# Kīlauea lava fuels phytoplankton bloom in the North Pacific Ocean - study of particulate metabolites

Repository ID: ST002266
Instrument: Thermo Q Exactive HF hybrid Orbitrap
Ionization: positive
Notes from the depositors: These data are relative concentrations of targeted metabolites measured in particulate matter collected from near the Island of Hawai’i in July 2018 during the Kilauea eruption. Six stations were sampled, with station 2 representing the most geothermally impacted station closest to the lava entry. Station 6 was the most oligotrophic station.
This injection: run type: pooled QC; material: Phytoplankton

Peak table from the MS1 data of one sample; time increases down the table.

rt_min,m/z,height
6.58,211.004,3.1e4
6.59,120.024,1.7e5
6.59,102.088,8.6e4
6.59,99.014,5.6e4
6.59,112.520,3.9e4
6.59,167.126,3.2e4
6.60,103.034,3.4e4
6.60,112.051,3.1e4
6.61,262.933,3.3e4
6.62,169.009,8.9e4
6.62,208.133,6.3e4
6.62,293.930,4.7e4
6.62,243.159,4.4e4
6.62,90.009,3.6e4
6.62,180.544,3.5e4
6.62,282.857,3.3e4
6.63,130.008,4.7e5
6.63,110.009,5.5e4
6.64,265.123,1.7e5
6.64,181.102,6.9e4
6.64,224.988,3.2e4
6.65,222.112,1.7e5
6.65,468.847,7.6e4
6.65,151.075,3.7e4
6.67,224.971,3.9e4
6.68,120.024,1.8e5
6.68,343.212,1.7e5
6.68,280.157,1.5e5
6.68,200.164,6.0e4
6.68,190.541,3.4e4
6.68,434.275,3.3e4
6.69,143.997,3.4e5
6.69,373.179,1.9e5
6.69,412.797,8.3e4
6.69,126.542,4.5e4
6.69,192.976,3.7e4
6.70,340.260,1.8e5
6.70,679.512,7.9e4
6.71,95.044,3.3e5
6.71,205.086,1.0e5
6.71,149.096,4.6e4
6.71,291.830,4.2e4
6.71,107.050,3.2e4
6.72,213.925,5.8e4
6.72,260.186,3.4e4
6.72,195.102,3.4e4
6.72,103.051,3.1e4
6.73,260.150,4.3e4
6.73,210.113,3.3e4
6.73,102.301,3.2e4
6.74,168.010,9.3e4
6.74,276.933,3.6e4
6.74,130.086,3.2e4
6.75,288.217,7.3e4
6.75,413.298,3.9e4
6.76,94.546,2.5e5
6.76,426.270,2.1e5
6.77,171.006,2.4e5
6.78,95.044,3.5e5
6.78,190.979,5.3e4
6.78,356.746,4.2e4
6.78,122.476,4.0e4
6.78,140.068,3.7e4
6.78,90.009,3.5e4
6.79,130.008,4.5e5
6.79,146.519,3.6e4
6.79,123.965,3.2e4
6.80,235.869,4.2e4
6.80,195.138,3.6e4
6.81,231.143,8.9e4
6.81,101.981,5.1e4
6.81,214.253,4.5e4
6.82,224.988,3.8e4
6.82,179.126,3.4e4
6.83,169.086,7.4e4
6.83,243.159,5.1e4
6.83,99.081,3.4e4
6.84,307.118,1.4e5
6.84,144.043,1.3e5
6.84,151.005,4.6e4
6.84,186.027,3.5e4
6.84,207.985,3.1e4
6.86,193.063,3.8e4
6.88,95.044,4.1e5
6.88,157.086,3.8e4
6.88,170.981,3.2e4
6.88,97.077,3.1e4
6.89,270.964,4.0e4
6.89,90.009,3.5e4
6.90,102.092,9.9e4
6.91,470.297,2.3e5
6.91,134.090,1.3e5
6.91,135.096,4.8e4
6.91,128.019,3.7e4
6.92,133.084,1.4e5
6.92,301.179,5.4e4
6.92,412.796,4.4e4
6.92,147.008,3.3e4
6.93,123.551,6.9e4
6.93,149.096,3.2e4
6.94,221.154,3.1e4
6.95,171.960,3.9e4
6.96,174.953,4.8e5
6.96,138.995,3.9e5
6.96,244.958,2.7e5
6.96,158.986,2.3e5
6.96,246.955,1.9e5
6.96,180.990,1.8e5
6.96,185.965,1.5e5
6.96,163.075,1.4e5
6.96,170.961,1.1e5
6.96,181.988,9.0e4
6.96,113.017,8.8e4
6.96,469.339,8.4e4
6.96,117.028,7.7e4
6.96,226.991,7.4e4
6.96,99.014,6.9e4
6.96,226.012,6.7e4
6.96,174.957,6.5e4
6.96,112.520,6.2e4
6.96,203.931,6.1e4
6.96,211.988,5.7e4
6.96,254.986,5.6e4
6.96,131.035,5.6e4
6.96,264.965,5.2e4
6.96,187.962,4.5e4
6.96,262.968,4.4e4
6.96,285.984,4.2e4
6.96,207.018,4.1e4
6.96,249.938,3.9e4
6.96,114.964,3.8e4
6.96,292.886,3.5e4
6.96,105.034,3.5e4
6.96,184.933,3.5e4
6.96,114.966,3.1e4
6.97,112.018,5.4e5
6.97,125.038,3.0e5
6.97,109.524,1.0e5
6.97,227.128,9.2e4
6.97,97.515,9.0e4
6.97,132.035,7.9e4
6.97,110.081,6.9e4
6.97,155.987,6.8e4
6.97,111.519,6.7e4
6.97,198.017,6.4e4
6.97,172.038,5.4e4
6.97,133.530,4.9e4
6.97,195.020,4.8e4
6.97,312.943,4.8e4
6.97,302.914,4.3e4
6.97,97.969,3.1e4
6.99,101.980,1.3e5
6.99,109.959,6.7e4
6.99,213.926,5.2e4
6.99,144.890,5.0e4
6.99,122.476,4.8e4
6.99,138.932,4.8e4
6.99,166.899,4.5e4
6.99,130.159,3.5e4
7.00,396.802,1.2e5
7.00,373.128,3.2e4
7.01,111.522,1.3e5
7.01,513.325,1.1e5
7.01,102.088,9.2e4
7.01,214.254,4.8e4
7.01,139.104,3.6e4
7.01,149.988,3.6e4
7.02,94.546,3.2e5
7.02,194.060,6.3e4
7.02,183.034,5.2e4
7.02,99.513,4.3e4
7.02,338.091,3.6e4
7.02,327.878,3.3e4
7.03,95.044,4.1e5
7.03,514.323,3.3e5
7.03,128.951,3.2e5
7.03,246.170,6.6e4
7.03,205.928,4.9e4
7.03,179.014,4.4e4
7.03,160.984,4.3e4
7.03,124.957,3.9e4
7.04,169.977,6.3e5
7.04,192.138,1.3e5
7.04,153.011,7.2e4
7.04,101.981,6.8e4
7.04,90.507,6.4e4
7.04,98.014,4.4e4
7.04,502.301,3.6e4
7.04,274.993,7.5e4
7.04,117.960,3.6e4
7.04,192.022,3.5e4
7.04,270.910,3.2e4
7.05,95.050,4.3e5
7.06,125.038,3.1e5
7.06,102.092,9.6e4
7.06,195.051,4.7e4
7.06,143.004,4.2e4
7.06,98.061,3.4e4
7.06,161.999,3.2e4
7.06,156.966,3.2e4
7.07,261.110,1.4e5
7.07,163.075,1.2e5
7.07,239.128,1.2e5
7.07,274.090,5.8e4
7.07,198.017,5.8e4
7.07,189.065,4.8e4
7.07,180.544,3.9e4
7.07,221.154,3.6e4
7.07,146.519,3.5e4
7.07,105.034,3.5e4
7.08,192.062,3.3e5
7.08,246.243,1.0e5
7.08,219.143,6.3e4
7.08,99.014,5.9e4
7.08,262.933,3.4e4
7.09,124.041,2.7e5
7.09,285.984,4.5e4
7.09,173.957,3.6e4
7.09,156.994,3.5e4
7.09,211.062,3.5e4
7.09,172.997,3.3e4
7.09,235.869,3.2e4
7.10,114.092,4.1e5
7.10,135.102,3.5e4
7.11,456.275,4.5e5
7.11,112.018,4.0e5
7.11,372.063,4.2e4
7.12,125.038,3.2e5
7.12,143.048,6.3e4
7.12,195.102,4.1e4
7.12,354.089,3.3e4
7.12,183.102,3.2e4
7.13,303.884,8.9e4
7.13,99.014,5.0e4
7.14,558.349,2.7e5
7.14,241.180,3.4e4
7.14,249.185,3.3e4
7.14,229.072,3.2e4
7.14,119.069,3.1e5
7.15,148.106,1.5e5
7.15,223.138,9.8e4
7.15,101.769,4.4e4
7.16,114.017,3.1e4
7.17,167.982,6.3e4
7.17,110.009,5.2e4
7.17,525.880,3.9e4
7.17,162.998,3.3e4
7.17,179.014,3.1e4
7.17,142.996,3.1e4
7.19,315.158,4.9e4
7.19,392.288,3.2e4
7.20,95.044,4.4e5
7.20,637.307,9.4e4
7.21,125.060,3.1e4
7.22,602.375,2.1e5
7.22,453.344,7.4e4
7.22,253.143,6.3e4
7.22,213.924,4.8e4
7.22,179.126,3.3e4
7.23,98.995,1.0e5
7.23,181.122,6.0e4
7.23,166.159,4.6e4
7.23,149.133,3.4e4
7.24,212.165,6.2e5
7.24,230.175,4.4e5
7.24,102.092,9.8e4
7.24,217.143,8.6e4
7.24,337.144,8.0e4
7.24,184.170,7.4e4
7.24,199.133,6.5e4
7.24,252.157,6.1e4
7.24,275.233,5.7e4
7.24,189.589,5.1e4
7.24,135.117,3.4e4
7.25,158.154,1.8e5
7.25,170.469,7.9e4
7.25,260.936,4.1e4
7.26,209.060,5.1e4
7.26,128.107,3.6e4
7.27,288.939,6.8e4
7.27,223.013,3.4e4
7.28,287.141,5.4e4
7.28,241.180,3.5e4
7.28,304.167,3.2e4
7.29,99.014,5.2e4
7.29,195.102,3.3e4
7.30,193.063,4.4e4
7.30,275.889,4.3e4
7.30,199.054,3.5e4
7.30,214.900,3.1e4
7.31,646.401,1.2e5
7.32,101.079,3.9e4
7.32,113.518,3.1e4
7.33,95.044,4.4e5
7.33,101.769,4.7e4
7.33,102.301,4.7e4
7.33,196.007,3.6e4
7.34,304.691,3.8e4
7.34,229.072,3.1e4
7.34,111.024,3.1e4
7.35,95.050,3.2e5
7.35,101.980,1.8e5
7.35,213.926,8.0e4
7.35,109.960,6.8e4
7.35,138.932,6.6e4
7.35,166.900,5.8e4
7.35,161.006,4.8e4
7.35,154.889,4.0e4
7.35,185.115,3.9e4
7.35,97.941,3.3e4
7.35,342.264,2.0e5
7.35,122.476,7.2e4
7.35,144.891,6.8e4
7.35,214.252,5.3e4
7.35,157.086,3.4e4
7.35,146.887,3.1e4
7.35,211.062,3.1e4
7.36,102.090,1.3e5
7.36,139.105,5.7e4
7.36,145.075,5.7e4
7.36,122.620,5.6e4
7.36,110.082,5.1e4
7.36,167.128,5.0e4
7.36,235.869,3.6e4
7.37,102.088,1.3e5
7.37,214.256,5.9e4
7.37,356.280,5.6e4
7.37,191.107,5.5e4
7.37,122.618,5.4e4
7.37,145.073,5.1e4
7.37,139.103,4.8e4
7.37,169.017,4.8e4
7.37,167.126,4.2e4
7.37,223.064,3.7e4
7.37,155.091,3.7e4
7.38,101.980,1.5e5
7.38,200.992,6.6e4
7.38,109.960,5.8e4
7.38,190.983,3.6e4
7.38,115.095,3.4e4
7.38,209.117,3.1e4
7.39,690.427,6.2e4
7.39,98.014,3.1e4
7.40,112.018,3.5e5
7.41,216.196,2.3e5
7.41,198.185,6.0e4
7.42,95.050,2.8e5
7.42,102.092,9.5e4
7.42,135.117,3.2e4
7.42,105.070,3.2e4
7.42,466.229,8.8e4
7.42,146.519,4.6e4
7.42,135.081,4.6e4
7.43,167.143,6.1e4
7.43,185.154,6.0e4
7.43,290.964,4.8e4
7.43,149.133,4.0e4
7.44,125.038,2.8e5
7.44,227.983,2.1e5
7.44,115.557,4.2e4
7.45,95.050,2.9e5
7.45,199.566,7.3e4
7.45,99.014,4.7e4
7.45,300.106,4.0e4
7.45,310.863,3.3e4
7.46,130.008,4.5e5
7.46,260.113,1.2e5
7.47,220.079,1.1e5
7.47,295.151,9.0e4
7.47,90.009,4.9e4
7.48,509.886,5.7e4
7.48,297.147,3.8e4
7.48,176.953,3.2e4
7.48,248.051,3.2e4
7.48,149.988,3.1e4
7.49,112.018,4.6e5
7.49,99.014,6.3e4
7.49,132.035,6.1e4
7.49,125.045,5.0e4
7.49,112.520,4.7e4
7.49,203.931,4.7e4
7.49,262.968,3.7e4
7.49,311.905,3.5e4
7.49,207.552,3.4e4
7.49,285.984,3.4e4
7.49,302.914,3.3e4
7.49,184.933,3.1e4
7.50,244.958,1.7e5
7.50,246.955,1.3e5
7.50,117.028,8.4e4
7.50,211.988,5.0e4
7.50,312.943,3.9e4
7.50,264.965,3.5e4
7.51,247.246,3.8e5
7.51,150.027,3.9e4
7.51,304.691,3.3e4
7.52,165.067,2.1e5
7.52,151.005,4.4e4
7.52,328.837,3.8e4
7.52,102.055,3.1e4
